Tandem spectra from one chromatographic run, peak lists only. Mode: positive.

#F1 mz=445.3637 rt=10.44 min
(445.3612, 1000);
(443.3303, 111);
(138.1372, 83);
(359.0981, 80);
(165.9693, 69);
(308.1531, 68);
(314.0607, 65);
(179.1079, 64);
(184.8855, 64);
(193.1501, 64)

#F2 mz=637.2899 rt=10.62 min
(637.2900, 1000);
(449.1397, 281);
(581.2313, 152);
(450.1415, 107);
(582.2278, 104);
(271.1997, 90);
(239.0374, 56);
(147.1109, 51);
(227.0438, 47);
(215.1359, 43)

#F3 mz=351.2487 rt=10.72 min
(184.0734, 1000);
(264.2678, 559);
(265.2705, 264);
(266.2741, 123);
(124.9992, 122);
(185.0773, 120);
(149.1001, 85);
(152.9966, 81);
(131.0467, 79);
(137.1345, 79)

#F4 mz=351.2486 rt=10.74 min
(184.0722, 1000);
(264.2685, 673);
(265.2726, 146);
(230.1380, 68);
(124.9995, 68);
(250.1118, 51);
(121.1012, 49);
(178.8899, 49);
(265.3080, 48);
(93.0704, 46)

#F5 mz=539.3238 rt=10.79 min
(539.3238, 1000);
(184.0981, 153);
(184.0744, 146);
(537.4087, 104);
(255.1507, 102);
(388.2526, 99);
(304.1429, 95);
(497.2907, 93);
(126.9940, 86);
(351.8835, 86)

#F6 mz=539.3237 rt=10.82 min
(539.3221, 1000);
(523.2645, 256);
(369.2388, 196);
(184.0719, 191);
(231.0917, 191);
(270.0077, 191);
(179.0387, 178);
(113.0012, 176);
(319.0223, 171);
(403.0782, 166)

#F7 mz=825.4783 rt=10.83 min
(305.9789, 1000);
(306.9808, 175);
(825.4811, 156);
(184.0739, 139);
(540.4637, 118);
(162.9054, 115);
(503.7658, 106);
(206.0568, 101);
(389.1070, 101);
(648.4629, 101)

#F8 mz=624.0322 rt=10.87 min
(622.0289, 1000);
(540.0048, 134);
(477.9880, 59);
(558.0144, 39);
(475.9926, 33);
(455.9862, 31);
(393.9694, 30);
(541.0084, 22);
(331.9531, 20);
(624.0315, 19)

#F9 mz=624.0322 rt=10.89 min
(622.0289, 1000);
(540.0053, 143);
(477.9874, 52);
(393.9687, 45);
(558.0165, 41);
(475.9931, 35);
(455.9864, 32);
(624.0322, 24);
(331.9543, 22);
(541.0073, 19)

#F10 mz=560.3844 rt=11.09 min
(403.2011, 1000);
(347.1390, 417);
(404.2034, 361);
(459.2649, 325);
(291.0764, 193);
(460.2676, 169);
(515.3223, 168);
(516.3270, 161);
(237.1134, 128);
(385.1952, 106)

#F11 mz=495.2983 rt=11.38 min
(495.2990, 1000);
(184.0715, 575);
(178.8633, 164);
(478.3306, 138);
(104.1094, 136);
(298.2888, 135);
(342.3000, 129);
(332.1490, 127);
(195.1720, 125);
(302.0149, 123)

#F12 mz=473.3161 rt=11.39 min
(361.1919, 1000);
(305.1283, 759);
(362.1984, 339);
(417.2552, 328);
(249.0676, 321);
(306.1318, 305);
(418.2571, 170);
(219.0218, 133);
(362.2426, 130);
(193.0120, 124)

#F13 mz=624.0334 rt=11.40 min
(622.0286, 1000);
(540.0046, 140);
(477.9886, 55);
(558.0161, 44);
(475.9927, 35);
(393.9695, 35);
(455.9852, 34);
(413.9763, 26);
(415.9710, 26);
(624.0325, 25)

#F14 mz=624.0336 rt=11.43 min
(622.0291, 1000);
(540.0056, 135);
(477.9884, 56);
(558.0153, 49);
(393.9700, 45);
(475.9920, 36);
(455.9838, 33);
(624.0303, 31);
(415.9729, 28);
(413.9766, 24)

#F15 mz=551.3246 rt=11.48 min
(551.3229, 1000);
(184.8866, 182);
(184.0757, 175);
(264.2721, 162);
(123.1352, 135);
(548.0551, 133);
(247.9348, 131);
(57.9748, 126);
(495.2630, 122);
(283.1873, 118)

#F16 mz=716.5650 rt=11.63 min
(264.2667, 1000);
(184.0720, 513);
(282.2827, 289);
(272.2588, 183);
(265.2708, 177);
(536.5054, 166);
(184.8895, 160);
(519.5021, 152);
(252.2756, 146);
(518.4919, 129)

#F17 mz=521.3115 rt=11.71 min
(521.3146, 1000);
(184.0720, 193);
(95.0865, 143);
(339.2823, 138);
(249.2136, 119);
(104.1039, 117);
(238.1554, 117);
(328.9544, 117);
(453.1396, 117);
(217.0290, 114)

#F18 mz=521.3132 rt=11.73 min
(521.3120, 1000);
(184.0730, 239);
(104.1054, 152);
(174.9978, 102);
(446.2896, 102);
(419.2294, 88);
(390.7322, 85);
(341.0177, 82);
(207.0638, 81);
(279.0514, 81)

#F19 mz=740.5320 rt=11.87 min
(184.0752, 1000);
(599.5082, 491);
(313.2742, 413);
(600.5121, 163);
(95.0894, 147);
(314.2800, 144);
(738.5556, 111);
(138.0568, 90);
(165.0708, 78);
(105.0723, 77)

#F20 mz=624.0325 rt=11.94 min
(622.0288, 1000);
(540.0035, 140);
(477.9884, 53);
(558.0155, 41);
(475.9933, 40);
(393.9702, 38);
(455.9853, 31);
(415.9705, 29);
(624.0344, 27);
(413.9756, 24)

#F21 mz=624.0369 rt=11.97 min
(622.0341, 1000);
(540.0089, 145);
(558.0199, 55);
(477.9926, 52);
(475.9958, 40);
(455.9908, 40);
(393.9722, 36);
(413.9792, 31);
(624.0374, 29);
(331.9556, 28)

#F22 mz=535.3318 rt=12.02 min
(535.3313, 1000);
(458.2849, 77);
(112.9998, 55);
(169.0356, 54);
(200.8765, 54);
(375.7881, 53);
(274.9455, 52);
(288.0904, 52);
(441.0878, 52);
(170.9624, 51)

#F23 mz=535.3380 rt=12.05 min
(535.3370, 1000);
(135.1191, 170);
(121.1076, 141);
(269.8655, 129);
(175.0482, 121);
(368.9915, 110);
(185.0114, 107);
(492.4136, 104);
(281.2687, 102);
(163.9095, 97)

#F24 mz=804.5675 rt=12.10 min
(621.4969, 1000);
(804.5682, 674);
(184.0782, 614);
(146.9848, 555);
(745.4941, 496);
(622.5035, 376);
(746.4984, 303);
(599.5142, 182);
(313.2796, 146);
(747.5109, 110)

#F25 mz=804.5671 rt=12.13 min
(621.4971, 1000);
(804.5655, 638);
(146.9843, 547);
(745.4918, 520);
(622.5009, 429);
(599.5147, 229);
(746.4952, 214);
(184.0764, 190);
(313.2814, 109);
(489.2465, 93)

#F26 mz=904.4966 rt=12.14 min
(305.9867, 1000);
(904.4963, 349);
(306.9839, 241);
(602.2598, 128);
(599.5174, 89);
(307.9927, 84);
(303.9903, 74);
(549.3668, 70);
(285.0064, 69);
(526.3445, 66)

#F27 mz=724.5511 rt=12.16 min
(361.2846, 1000);
(364.2745, 329);
(362.2870, 285);
(279.2796, 266);
(147.1210, 221);
(269.2400, 212);
(185.1420, 155);
(171.1209, 148);
(365.2750, 137);
(184.0829, 134)

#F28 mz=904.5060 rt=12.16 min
(305.9917, 1000);
(904.5101, 354);
(306.9965, 246);
(603.2791, 156);
(151.1615, 121);
(526.3561, 97);
(599.5358, 96);
(666.4477, 96);
(143.0994, 92);
(326.0065, 92)

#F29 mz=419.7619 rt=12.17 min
(163.0197, 1000);
(184.0803, 852);
(125.0052, 590);
(149.0296, 520);
(183.0011, 497);
(151.0099, 487);
(185.0174, 419);
(283.2765, 413);
(358.1790, 410);
(163.9965, 397)

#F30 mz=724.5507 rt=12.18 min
(361.2852, 1000);
(362.2894, 345);
(364.2726, 214);
(279.2790, 148);
(203.1855, 124);
(266.2927, 113);
(583.5279, 95);
(131.0891, 68);
(584.5251, 64);
(105.0738, 63)

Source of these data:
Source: Homo sapiens
MS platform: maXis
This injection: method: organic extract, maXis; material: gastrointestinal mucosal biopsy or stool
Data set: Human dataset
Accession: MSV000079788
